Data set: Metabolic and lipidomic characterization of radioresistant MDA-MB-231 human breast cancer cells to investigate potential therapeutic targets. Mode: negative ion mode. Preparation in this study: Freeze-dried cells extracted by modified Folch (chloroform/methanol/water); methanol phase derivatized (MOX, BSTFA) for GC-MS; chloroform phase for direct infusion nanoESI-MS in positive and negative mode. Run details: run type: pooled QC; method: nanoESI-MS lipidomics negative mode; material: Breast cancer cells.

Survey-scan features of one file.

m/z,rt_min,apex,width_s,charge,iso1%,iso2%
777.7,0.95,1.7e3,1,-,-,-
857.6,0.95,1.7e3,3,-,-,-
627.0,0.95,1.7e3,2,-,-,-
1011.3,0.95,1.6e3,1,-,-,-
1043.6,0.95,1.6e3,1,-,-,-
824.4,0.95,1.6e3,1,-,-,-
590.1,0.95,4.5e3,8,-,-,-
640.0,0.95,3.7e3,4,-,-,-
1065.3,0.95,3.4e3,3,-,-,-
633.1,0.95,3.4e3,3,-,-,-
633.1,0.95,3.3e3,7,-,-,-
746.5,0.95,3.1e3,4,-,-,-
539.7,0.95,3.0e3,4,-,-,-
832.9,0.95,2.9e3,6,-,-,-
581.4,0.95,2.9e3,7,-,-,-
764.4,0.95,2.8e3,5,-,-,-
861.7,0.95,2.8e3,2,-,-,-
1036.6,0.95,2.6e3,5,1,82,-
872.6,0.95,2.6e3,1,-,-,-
1062.1,0.95,2.6e3,3,-,-,-
782.0,0.95,2.5e3,4,-,-,-
791.5,0.95,2.5e3,2,-,-,-
484.2,0.95,2.3e3,8,-,-,-
599.0,0.95,2.2e3,4,-,-,-
656.2,0.95,2.0e3,3,-,-,-
404.1,0.95,2.0e3,7,-,-,-
693.5,0.95,2.0e3,1,-,-,-
658.2,0.95,2.0e3,5,-,-,-
1095.5,0.95,2.0e3,2,-,-,-
625.5,0.95,2.0e3,3,-,-,-
766.2,0.95,1.7e3,3,-,-,-
771.6,0.95,1.7e3,5,-,-,-
759.0,0.95,4.7e3,8,-,-,-
1065.0,0.95,4.2e3,4,1,84,-
551.1,0.95,3.9e3,7,-,-,-
630.9,0.95,3.8e3,9,-,-,-
888.6,0.95,3.3e3,6,1,68,-
830.5,0.95,2.6e3,5,-,-,-
620.4,0.95,2.5e3,4,-,-,-
830.1,0.95,2.4e3,3,-,-,-
604.8,0.95,2.3e3,10,-,-,-
1089.7,0.95,2.1e3,3,1,99,-
842.4,0.95,2.1e3,2,-,-,-
1012.6,0.95,2.1e3,2,-,-,-
659.0,0.95,2.0e3,6,-,-,-
812.9,0.95,1.9e3,2,-,-,-
555.1,0.95,1.8e3,5,-,-,-
1098.0,0.95,1.8e3,1,-,-,-
653.5,0.95,1.8e3,2,-,-,-
1052.7,0.95,1.8e3,2,-,-,-
1015.5,0.95,1.7e3,2,-,-,-
650.1,0.95,1.7e3,3,-,-,-
1110.8,0.95,1.7e3,1,-,-,-
580.4,0.95,4.2e3,5,-,-,-
1066.8,0.95,4.1e3,2,-,-,-
597.3,0.95,4.1e3,4,-,-,-
776.6,0.95,3.9e3,2,-,-,-
577.3,0.95,3.4e3,4,-,-,-
640.0,0.95,3.2e3,3,-,-,-
1062.4,0.95,2.7e3,2,-,-,-
883.6,0.95,2.7e3,4,-,-,-
858.5,0.95,2.3e3,1,-,-,-
642.9,0.95,2.2e3,2,-,-,-
1036.2,0.95,2.2e3,2,-,-,-
835.1,0.95,2.1e3,1,-,-,-
767.5,0.95,2.1e3,5,-,-,-
872.5,0.95,2.0e3,8,-,-,-
874.5,0.95,1.9e3,4,-,-,-
841.4,0.95,1.9e3,3,-,-,-
1078.0,0.95,1.9e3,2,1,104,-
1070.4,0.95,1.8e3,1,-,-,-
781.4,0.95,1.7e3,3,-,-,-
629.2,0.95,1.6e3,2,-,-,-
590.4,0.96,4.2e3,5,-,-,-
1041.1,0.96,3.0e3,2,-,-,-
599.4,0.96,2.7e3,6,-,-,-
859.5,0.96,2.6e3,5,-,-,-
1114.2,0.96,2.3e3,1,-,-,-
1082.9,0.96,2.3e3,3,-,-,-
602.0,0.96,2.2e3,5,-,-,-
638.3,0.96,2.2e3,3,-,-,-
667.2,0.96,2.1e3,3,-,-,-
620.0,0.96,2.0e3,2,-,-,-
744.6,0.96,1.9e3,4,-,-,-
843.7,0.96,1.9e3,3,-,-,-
623.2,0.96,1.9e3,3,-,-,-
654.0,0.96,1.7e3,5,-,-,-
901.6,0.96,1.7e3,2,-,-,-
647.1,0.96,1.6e3,1,-,-,-
784.8,0.96,4.6e3,8,-,-,-
810.0,0.96,4.3e3,4,-,-,-
1066.4,0.96,3.9e3,13,-,-,-
861.5,0.96,3.9e3,3,-,-,-
1040.5,0.96,3.7e3,3,-,-,-
805.4,0.96,3.7e3,8,-,-,-
600.2,0.96,3.4e3,4,-,-,-
632.1,0.96,3.3e3,9,-,-,-
570.1,0.96,2.8e3,2,-,-,-
624.1,0.96,2.7e3,6,-,-,-
1087.4,0.96,2.7e3,3,-,-,-
1086.5,0.96,2.5e3,3,1,84,-
641.3,0.96,2.5e3,7,-,-,-
621.9,0.96,2.5e3,4,-,-,-
633.4,0.96,2.3e3,1,-,-,-
816.7,0.96,2.3e3,3,-,-,-
621.2,0.96,2.1e3,6,-,-,-
773.5,0.96,2.1e3,4,-,-,-
1087.6,0.96,2.0e3,1,-,-,-
871.4,0.96,2.0e3,2,-,-,-
722.7,0.96,1.9e3,2,-,-,-
627.2,0.96,1.8e3,2,-,-,-
1060.0,0.96,1.7e3,3,-,-,-
1035.1,0.96,1.7e3,1,-,-,-
576.2,0.96,4.6e3,5,-,-,-
558.1,0.96,4.4e3,3,-,-,-
617.0,0.96,4.1e3,3,-,-,-
614.2,0.96,4.1e3,4,-,-,-
557.3,0.96,4.0e3,3,-,-,-
783.6,0.96,4.0e3,4,-,-,-
833.9,0.96,4.0e3,6,-,-,-
762.3,0.96,3.6e3,10,1,51,-
832.2,0.96,3.4e3,3,-,-,-
888.6,0.96,3.4e3,7,-,-,-
816.4,0.96,3.3e3,4,1,60,-
589.8,0.96,3.3e3,2,-,-,-
733.4,0.96,2.6e3,5,-,-,-
600.5,0.96,2.5e3,5,-,-,-
913.6,0.96,2.4e3,2,-,-,-
775.7,0.96,2.4e3,2,-,-,-
838.4,0.96,2.4e3,2,1,67,-
813.7,0.96,2.3e3,4,-,-,-
782.4,0.96,2.2e3,2,-,-,-
1054.2,0.96,2.2e3,5,-,-,-
734.1,0.96,2.1e3,1,-,-,-
654.6,0.96,2.0e3,6,-,-,-
507.3,0.96,1.9e3,1,-,-,-
694.5,0.96,1.8e3,1,-,-,-
806.1,0.96,4.3e3,6,-,-,-
810.5,0.96,3.9e3,6,-,-,-
581.1,0.96,3.5e3,11,-,-,-
606.4,0.96,3.4e3,4,-,-,-
631.1,0.96,3.3e3,3,-,-,-
750.6,0.96,3.3e3,2,-,-,-
1065.5,0.96,3.3e3,4,-,-,-
579.4,0.96,3.3e3,6,-,-,-
766.5,0.96,2.8e3,2,-,-,-
1063.3,0.96,2.5e3,4,-,-,-
732.4,0.96,2.5e3,4,-,-,-
641.0,0.96,2.5e3,4,-,-,-
778.4,0.96,2.5e3,5,-,-,-
1088.9,0.96,2.5e3,5,-,-,-
523.2,0.96,2.3e3,3,-,-,-
540.5,0.96,2.3e3,2,-,-,-
644.0,0.96,2.2e3,3,-,-,-
745.7,0.96,2.2e3,3,-,-,-
1085.5,0.96,2.2e3,2,-,-,-
654.2,0.96,2.1e3,6,-,-,-
782.7,0.96,2.1e3,1,-,-,-
812.3,0.96,2.1e3,8,-,-,-
656.5,0.96,2.0e3,1,-,-,-
548.0,0.96,1.8e3,2,-,-,-
1094.6,0.96,1.8e3,2,-,-,-
573.0,0.96,1.7e3,4,-,-,-
1011.6,0.96,1.7e3,1,-,-,-
683.3,0.96,1.7e3,1,-,-,-
1067.4,0.97,4.7e3,3,-,-,-
831.8,0.97,3.6e3,4,1,81,-
626.3,0.97,3.2e3,5,-,-,-
817.4,0.97,3.0e3,3,-,-,-
1038.7,0.97,2.9e3,1,-,-,-
840.3,0.97,2.9e3,6,-,-,-
1063.1,0.97,2.8e3,3,-,-,-
508.3,0.97,2.8e3,5,-,-,-
774.4,0.97,2.8e3,6,-,-,-
731.9,0.97,2.7e3,6,-,-,-
749.5,0.97,2.7e3,4,-,-,-
830.8,0.97,2.6e3,4,-,-,-
623.4,0.97,2.3e3,3,-,-,-
1069.9,0.97,2.3e3,2,1,76,-
1087.0,0.97,2.2e3,3,-,-,-
840.5,0.97,2.2e3,2,-,-,-
777.7,0.97,2.1e3,1,-,-,-
655.1,0.97,2.0e3,3,-,-,-
837.5,0.97,1.9e3,1,-,-,-
642.4,0.97,1.9e3,2,-,-,-
721.6,0.97,1.9e3,3,-,-,-
646.2,0.97,1.8e3,3,-,-,-
862.6,0.97,1.8e3,2,-,-,-
1084.0,0.97,1.8e3,3,-,-,-
1091.4,0.97,1.7e3,2,-,-,-
645.4,0.97,1.7e3,2,-,-,-
1111.0,0.97,1.6e3,1,-,-,-
538.7,0.97,4.7e3,7,-,-,-
833.3,0.97,4.0e3,5,-,-,-
614.8,0.97,3.3e3,5,-,-,-
1061.6,0.97,2.5e3,1,-,-,-
746.5,0.97,2.4e3,5,-,-,-
666.2,0.97,1.9e3,6,-,-,-
756.0,0.97,1.7e3,3,-,-,-
765.4,0.97,1.6e3,2,-,-,-
552.1,0.97,3.9e3,5,-,-,-
656.1,0.97,1.9e3,2,-,-,-
511.2,0.98,4.6e3,5,1,53,-
540.2,0.98,3.9e3,6,-,-,-
533.2,0.98,3.4e3,4,-,-,-
556.4,0.98,3.3e3,3,-,-,-
721.5,0.98,2.6e3,3,-,-,-
637.7,0.98,2.0e3,6,-,-,-
1070.2,0.98,1.9e3,1,-,-,-
628.0,0.98,1.9e3,4,-,-,-
1060.5,0.98,1.8e3,2,-,-,-
873.5,0.98,1.7e3,1,-,-,-
718.6,0.98,4.4e3,2,-,-,-
551.2,0.98,3.6e3,4,-,-,-
581.6,0.98,2.7e3,1,-,-,-
599.4,0.98,2.5e3,3,-,-,-
624.4,0.98,1.9e3,2,-,-,-
1039.7,0.98,1.9e3,1,-,-,-
806.6,0.98,4.5e3,1,-,-,-
615.3,0.98,3.7e3,5,-,-,-
834.8,0.98,3.1e3,2,-,-,-
844.6,0.98,2.8e3,3,-,-,-
601.0,0.98,2.7e3,1,-,-,-
722.5,0.98,2.7e3,5,-,-,-
1039.3,0.98,2.2e3,3,-,-,-
625.8,0.98,2.1e3,4,-,-,-
837.4,0.98,2.1e3,3,-,-,-
1012.5,0.98,2.0e3,9,-,-,-
532.7,0.98,2.0e3,3,-,-,-
846.5,0.98,1.9e3,1,-,-,-
814.5,0.98,1.9e3,7,-,-,-
626.5,0.98,1.7e3,1,-,-,-
859.7,0.98,1.7e3,1,-,-,-
889.8,0.98,1.7e3,1,-,-,-
868.4,0.98,1.7e3,1,-,-,-
587.9,0.98,3.9e3,1,-,-,-
591.6,0.98,2.8e3,4,-,-,-
749.7,0.98,2.0e3,3,-,-,-
732.6,0.98,1.7e3,2,-,-,-
481.3,0.98,1.6e3,1,-,-,-
598.2,0.98,2.9e3,4,-,-,-
613.3,0.99,3.7e3,2,-,-,-
804.5,0.99,3.2e3,1,-,-,-
590.6,0.99,2.8e3,3,-,-,-
533.5,0.99,2.5e3,5,-,-,-
404.2,0.99,2.4e3,4,-,-,-
507.1,0.99,2.2e3,1,-,-,-
911.6,0.99,1.8e3,4,-,-,-
552.7,0.99,1.8e3,1,-,-,-
772.3,0.99,1.7e3,1,-,-,-
557.1,0.99,4.1e3,2,-,-,-
719.6,0.99,3.6e3,4,-,-,-
510.2,0.99,3.2e3,6,-,-,-
791.5,0.99,2.7e3,3,-,-,-
764.5,0.99,2.5e3,3,-,-,-
619.2,0.99,2.4e3,4,-,-,-
637.2,0.99,2.3e3,5,-,-,-
622.8,0.99,2.2e3,3,-,-,-
615.1,1.00,3.7e3,8,-,-,-
581.9,1.00,3.7e3,1,-,-,-
766.6,1.00,2.8e3,4,-,-,-
836.1,1.00,2.8e3,1,-,-,-
864.5,1.00,2.7e3,2,-,-,-
512.4,1.00,2.4e3,3,-,-,-
549.7,1.00,2.4e3,1,-,-,-
749.2,1.00,2.0e3,1,-,-,-
605.7,1.00,2.0e3,3,-,-,-
839.6,1.00,1.7e3,2,-,-,-
858.4,1.00,1.7e3,2,-,-,-
654.9,1.00,1.6e3,2,-,-,-
538.2,1.00,4.7e3,4,-,-,-
758.4,1.00,4.7e3,3,-,-,-
583.6,1.00,4.6e3,2,-,-,-
886.5,1.00,4.5e3,3,-,-,-
550.2,1.00,4.2e3,5,-,-,-
819.4,1.00,4.0e3,4,1,51,-
618.0,1.00,3.3e3,1,-,-,-
811.3,1.00,3.2e3,1,1,62,-
598.2,1.00,2.9e3,2,-,-,-
507.1,1.00,2.6e3,16,-,-,-
776.6,1.00,2.6e3,4,-,-,-
648.1,1.00,2.5e3,2,-,-,-
803.4,1.00,2.4e3,7,-,-,-
722.5,1.00,2.3e3,2,-,-,-
846.3,1.00,2.1e3,3,-,-,-
814.1,1.00,2.1e3,4,-,-,-
604.0,1.00,2.1e3,2,-,-,-
842.4,1.00,2.0e3,3,-,-,-
622.4,1.00,2.0e3,3,-,-,-
483.3,1.00,2.0e3,1,-,-,-
570.5,1.00,2.0e3,1,-,-,-
857.5,1.00,1.9e3,1,-,-,-
1058.6,1.00,1.8e3,2,-,-,-
624.5,1.00,1.8e3,3,-,-,-
859.5,1.00,1.8e3,2,-,-,-
732.1,1.00,1.8e3,1,-,-,-
845.5,1.00,1.7e3,3,-,-,-
771.7,1.00,1.6e3,2,-,-,-
578.2,1.00,4.8e3,3,-,-,-
806.2,1.00,4.7e3,1,-,-,-
576.0,1.00,3.9e3,6,-,-,-
580.3,1.00,3.8e3,3,-,-,-
810.5,1.00,3.8e3,2,1,68,-
569.2,1.00,3.7e3,3,-,-,-
615.5,1.00,3.5e3,2,-,-,-
551.4,1.00,3.3e3,4,-,-,-
631.1,1.00,3.1e3,3,-,-,-
804.4,1.00,3.1e3,2,-,-,-
579.1,1.00,3.1e3,3,-,-,-
883.6,1.00,2.8e3,3,-,-,-
633.3,1.00,2.4e3,2,-,-,-
484.4,1.00,2.4e3,6,-,-,-
623.8,1.00,2.4e3,1,-,-,-
830.5,1.00,2.3e3,2,-,-,-
618.4,1.00,2.3e3,1,-,-,-
649.0,1.00,2.2e3,1,-,-,-
634.5,1.00,2.2e3,5,-,-,-
619.3,1.00,2.2e3,4,-,-,-
1037.5,1.00,2.0e3,4,-,-,-
1034.9,1.00,2.0e3,1,-,-,-
666.1,1.00,2.0e3,3,-,-,-
643.4,1.00,1.9e3,3,-,-,-
482.9,1.00,1.8e3,1,-,-,-
1095.1,1.00,1.8e3,2,-,-,-
1034.5,1.00,1.8e3,1,-,-,-
793.5,1.00,1.8e3,3,-,-,-
868.4,1.00,1.7e3,3,-,-,-
548.2,1.00,1.7e3,1,-,-,-
1013.6,1.00,1.7e3,3,-,-,-
1094.6,1.00,1.6e3,2,-,-,-
748.7,1.00,4.7e3,4,-,-,-
886.7,1.00,4.7e3,3,-,-,-
590.4,1.00,4.2e3,6,-,-,-
560.4,1.00,4.1e3,2,-,-,-
612.6,1.00,3.9e3,4,-,-,-
557.9,1.00,3.8e3,2,-,-,-
864.5,1.00,3.8e3,1,-,-,-
593.2,1.00,3.5e3,4,-,-,-
533.9,1.00,3.3e3,2,-,-,-
552.3,1.00,3.1e3,4,-,-,-
757.4,1.00,2.9e3,2,-,-,-
633.8,1.00,2.7e3,1,-,-,-
650.1,1.00,2.5e3,1,-,-,-
782.7,1.00,2.4e3,4,-,-,-
625.8,1.00,2.3e3,1,1,64,-
838.5,1.00,2.2e3,2,-,-,-
890.6,1.00,2.2e3,4,-,-,-
641.3,1.00,2.2e3,2,-,-,-
1070.3,1.00,2.1e3,1,-,-,-
862.7,1.00,2.1e3,2,-,-,-
602.1,1.00,1.9e3,3,-,-,-
821.4,1.00,1.8e3,3,1,76,-
813.5,1.00,1.8e3,2,-,-,-
637.9,1.00,1.8e3,3,-,-,-
656.9,1.00,1.7e3,3,-,-,-
793.4,1.00,1.7e3,2,-,-,-
510.9,1.00,3.8e3,2,-,-,-
593.5,1.00,3.7e3,3,-,-,-
1037.6,1.00,2.5e3,14,-,-,-
511.8,1.00,2.2e3,3,-,-,-
817.9,1.00,2.2e3,2,-,-,-
524.3,1.00,1.6e3,1,-,-,-
642.3,1.01,1.9e3,2,-,-,-
693.6,1.01,2.0e3,2,-,-,-
621.4,1.01,1.6e3,3,-,-,-
404.3,1.01,1.6e3,1,-,-,-
761.8,1.01,4.4e3,2,-,-,-
618.1,1.01,4.0e3,1,-,-,-
1067.7,1.01,3.7e3,3,-,-,-
719.7,1.01,3.5e3,3,-,-,-
510.3,1.01,3.5e3,2,-,-,-
624.0,1.01,3.4e3,4,-,-,-
1088.4,1.01,3.0e3,2,-,-,-
804.5,1.01,2.5e3,1,-,-,-
553.2,1.01,2.5e3,3,-,-,-
638.3,1.01,2.4e3,5,-,-,-
623.1,1.01,2.2e3,5,-,-,-
1084.9,1.01,2.2e3,5,-,-,-
1095.8,1.01,2.1e3,1,-,-,-
507.3,1.01,2.0e3,2,-,-,-
483.0,1.01,2.0e3,1,-,-,-
884.6,1.01,1.9e3,4,-,-,-
655.4,1.01,1.8e3,4,-,-,-
1083.4,1.01,1.7e3,2,-,-,-
814.8,1.01,1.7e3,3,-,-,-
1058.3,1.01,1.6e3,1,-,-,-
508.8,1.01,4.7e3,1,-,-,-
559.8,1.01,4.7e3,9,-,-,-
612.4,1.01,4.5e3,7,-,-,-
1066.0,1.01,4.1e3,1,1,92,-
566.9,1.01,3.6e3,1,-,-,-
600.1,1.01,3.3e3,1,-,-,-
805.1,1.01,2.9e3,2,-,-,-
1042.1,1.01,2.8e3,3,-,-,-
750.5,1.01,2.7e3,1,1,71,-
1088.0,1.01,2.5e3,2,1,58,-
812.6,1.01,2.3e3,3,-,-,-
576.4,1.01,2.2e3,1,-,-,-
631.3,1.01,2.2e3,2,-,-,-
1087.4,1.01,2.2e3,1,-,-,-
